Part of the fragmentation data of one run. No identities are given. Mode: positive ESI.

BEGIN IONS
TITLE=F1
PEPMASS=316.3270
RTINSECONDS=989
316.3266 100
88.0786 93
106.0897 69
70.0686 47
102.0948 34
298.3174 20
213.1207 17
153.8686 11
278.1438 9
85.1018 8
71.0897 7
136.0547 4
140.9792 4
124.0931 3
END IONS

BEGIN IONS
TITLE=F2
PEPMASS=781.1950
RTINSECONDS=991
781.1956 100
END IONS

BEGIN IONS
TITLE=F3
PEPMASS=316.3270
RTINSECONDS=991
316.3253 100
88.0795 97
106.0897 62
70.0675 44
298.3141 25
102.0942 11
107.0936 7
213.1194 7
100.0790 6
236.1120 6
103.1027 5
299.3276 5
71.0907 5
272.3080 5
END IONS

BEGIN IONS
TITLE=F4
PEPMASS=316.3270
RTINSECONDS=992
316.3251 100
88.0782 63
106.0899 40
70.0664 38
102.0934 19
298.3186 18
261.1180 11
238.1191 8
298.2906 6
132.9681 5
277.1775 5
89.0785 5
85.1050 4
116.9105 4
END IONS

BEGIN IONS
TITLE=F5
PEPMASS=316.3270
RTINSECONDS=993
88.0790 100
106.0887 82
316.3262 73
102.0955 32
70.0680 25
298.3123 18
272.3057 12
71.0896 11
299.3230 7
91.0600 7
107.0594 7
89.0835 5
104.0745 4
83.0912 4
END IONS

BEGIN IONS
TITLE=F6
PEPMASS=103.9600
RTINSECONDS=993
92.0536 100
89.0442 48
93.0606 39
65.0407 23
67.0524 13
77.0445 8
79.0573 7
END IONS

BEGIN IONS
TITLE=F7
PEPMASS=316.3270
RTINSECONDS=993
88.0789 100
106.0904 65
316.3281 55
70.0677 38
298.3120 25
102.0960 10
71.0866 8
165.0986 7
89.0806 6
213.1125 6
254.2942 6
188.0865 5
86.0602 5
68.0513 5
END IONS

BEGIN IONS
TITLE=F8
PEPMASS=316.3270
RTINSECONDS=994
88.0794 100
316.3270 80
106.0887 80
70.0670 35
298.3144 20
102.0935 16
226.1185 14
303.1288 9
71.0871 9
60.0466 5
99.1220 4
236.1122 3
237.9282 2
225.0605 2
END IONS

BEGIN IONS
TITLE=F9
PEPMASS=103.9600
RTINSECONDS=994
93.0604 100
92.0513 25
65.0405 19
77.0401 16
67.0611 14
66.0472 8
67.0503 8
79.0570 8
80.0535 7
65.0472 6
END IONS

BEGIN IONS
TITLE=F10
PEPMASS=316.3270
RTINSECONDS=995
88.0788 100
316.3281 86
106.0885 56
102.0954 12
70.0677 12
298.3187 12
213.1183 9
299.3467 8
275.1311 6
278.9548 5
238.1141 4
301.3288 4
237.1113 4
107.0945 4
END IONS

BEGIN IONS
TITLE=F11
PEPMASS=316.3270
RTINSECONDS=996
316.3247 100
88.0796 87
106.0882 72
102.0957 32
70.0689 29
298.3168 14
71.0872 11
85.1052 9
254.2855 8
261.1131 6
238.1138 5
71.0738 5
107.0920 4
252.2620 3
END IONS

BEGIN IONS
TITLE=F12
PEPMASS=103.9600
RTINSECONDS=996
92.0503 100
93.0630 96
79.0564 53
65.0422 41
77.0405 40
93.0544 28
62.0121 11
67.0480 10
91.0462 10
78.0383 8
67.0577 8
END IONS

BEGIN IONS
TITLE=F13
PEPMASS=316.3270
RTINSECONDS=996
316.3248 100
88.0776 95
106.0892 61
70.0673 38
298.3131 27
95.0900 9
102.0938 7
107.0933 6
254.2880 5
299.3192 4
273.2951 4
199.1653 4
86.0620 3
72.0830 3
END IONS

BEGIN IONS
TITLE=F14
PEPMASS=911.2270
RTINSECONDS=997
911.2264 100
END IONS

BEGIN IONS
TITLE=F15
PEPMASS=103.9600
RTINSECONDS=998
93.0596 100
77.0402 87
92.0529 68
65.0403 66
92.0430 51
78.0398 17
80.0513 16
91.0540 16
79.0595 15
67.0521 10
66.0543 8
67.0611 8
END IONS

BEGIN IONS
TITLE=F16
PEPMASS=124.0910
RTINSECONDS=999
83.0604 100
124.0907 51
77.0427 5
END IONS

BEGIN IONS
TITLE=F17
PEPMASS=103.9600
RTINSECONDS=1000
93.0595 100
92.0522 87
65.0370 73
67.0580 36
66.0468 29
77.0402 13
END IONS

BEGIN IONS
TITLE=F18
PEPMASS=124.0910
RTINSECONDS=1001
83.0619 100
107.0628 86
79.0424 68
67.0479 15
80.0561 13
END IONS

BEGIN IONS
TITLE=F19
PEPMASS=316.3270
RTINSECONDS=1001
316.3270 100
88.0777 56
106.0900 48
298.3171 41
70.0679 23
102.0971 18
71.0868 6
278.1426 5
85.1059 5
174.1170 5
219.0794 5
213.1153 4
299.3231 4
62.0637 4
END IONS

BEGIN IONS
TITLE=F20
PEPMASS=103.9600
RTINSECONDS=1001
92.0524 100
93.0612 42
65.0401 24
77.0422 19
78.0354 14
80.0486 6
89.0405 5
79.0554 5
66.0469 4
END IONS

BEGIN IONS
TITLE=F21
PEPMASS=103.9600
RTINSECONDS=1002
92.0516 100
93.0622 55
77.0404 28
80.0530 16
79.0574 9
65.0432 9
67.0464 9
78.0356 7
END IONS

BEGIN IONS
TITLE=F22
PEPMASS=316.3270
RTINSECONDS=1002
88.0791 100
106.0901 97
316.3272 87
298.3173 29
70.0684 23
102.0953 15
89.0813 7
299.3191 6
71.0935 5
255.2807 3
212.2441 3
212.1012 2
107.0894 2
303.1438 2
END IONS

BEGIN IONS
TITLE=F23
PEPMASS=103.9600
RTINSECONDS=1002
92.0521 100
77.0420 36
93.0609 36
65.0384 27
67.0604 10
67.0463 9
82.0716 5
87.0588 5
89.0441 4
80.0527 4
END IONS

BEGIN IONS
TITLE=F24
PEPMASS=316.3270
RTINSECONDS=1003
316.3261 100
88.0787 64
106.0898 44
70.0684 21
298.3141 19
102.0935 7
89.0931 7
237.1239 6
85.1042 4
185.0575 3
90.0718 3
254.2799 3
272.3001 3
236.1116 3
END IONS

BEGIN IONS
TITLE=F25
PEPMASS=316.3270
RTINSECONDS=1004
88.0778 100
316.3274 84
106.0891 52
298.3141 24
70.0695 23
102.0941 15
254.2878 9
116.9143 8
85.1063 7
272.3033 6
62.0645 4
238.2231 3
299.3208 3
99.0494 3
END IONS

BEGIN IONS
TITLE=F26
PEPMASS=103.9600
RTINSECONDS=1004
92.0534 100
93.0608 54
65.0414 43
80.0532 31
77.0417 28
79.0596 16
78.0312 13
67.0558 8
67.0460 7
68.0503 6
END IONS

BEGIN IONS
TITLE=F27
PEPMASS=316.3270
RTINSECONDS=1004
88.0786 100
316.3250 100
106.0892 57
70.0687 46
102.0932 21
298.3129 19
213.1186 10
71.0884 9
273.3004 6
107.0946 5
272.3050 4
299.3123 4
278.1487 4
299.3263 4
END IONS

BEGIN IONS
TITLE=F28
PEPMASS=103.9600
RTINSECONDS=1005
93.0610 100
65.0401 45
67.0559 39
92.0530 37
77.0386 32
66.0505 21
79.0500 10
91.0533 10
79.0444 9
80.0532 8
79.0572 8
END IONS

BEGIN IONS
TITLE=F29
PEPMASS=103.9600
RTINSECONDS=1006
93.0619 100
92.0547 67
65.0446 22
77.0383 19
78.0386 18
79.0575 14
67.0463 10
80.0513 8
65.9603 7
END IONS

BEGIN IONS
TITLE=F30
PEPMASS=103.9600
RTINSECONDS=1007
93.0626 100
65.0413 89
92.0495 79
92.0566 31
78.0356 25
91.0585 25
END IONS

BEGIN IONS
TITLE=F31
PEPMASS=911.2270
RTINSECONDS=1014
911.2263 100
222.0849 1
342.0192 1
73.0493 1
357.0730 1
221.0900 1
124.0906 1
343.0344 1
207.0346 1
END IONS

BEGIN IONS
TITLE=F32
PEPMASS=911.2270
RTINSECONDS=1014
911.2252 100
344.0276 1
147.0712 1
341.0240 1
343.0213 1
357.0787 1
END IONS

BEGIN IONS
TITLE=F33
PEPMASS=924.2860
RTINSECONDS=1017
355.0756 100
341.0234 85
281.0561 66
267.0048 56
356.0761 23
268.9861 15
342.0242 15
223.0686 11
207.0360 10
282.0576 10
147.0697 9
73.0495 8
268.0041 8
357.0729 8
END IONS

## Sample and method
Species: Bacillus velezensis
MS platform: Xevo G2 Q-Tof
Study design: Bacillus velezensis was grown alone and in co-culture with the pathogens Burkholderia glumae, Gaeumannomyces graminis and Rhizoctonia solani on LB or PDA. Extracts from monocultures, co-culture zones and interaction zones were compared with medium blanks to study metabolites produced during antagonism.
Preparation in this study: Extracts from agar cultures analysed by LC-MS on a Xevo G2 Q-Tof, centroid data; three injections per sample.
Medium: LB
Treatment: monoculture (no co-culture partner)
Project: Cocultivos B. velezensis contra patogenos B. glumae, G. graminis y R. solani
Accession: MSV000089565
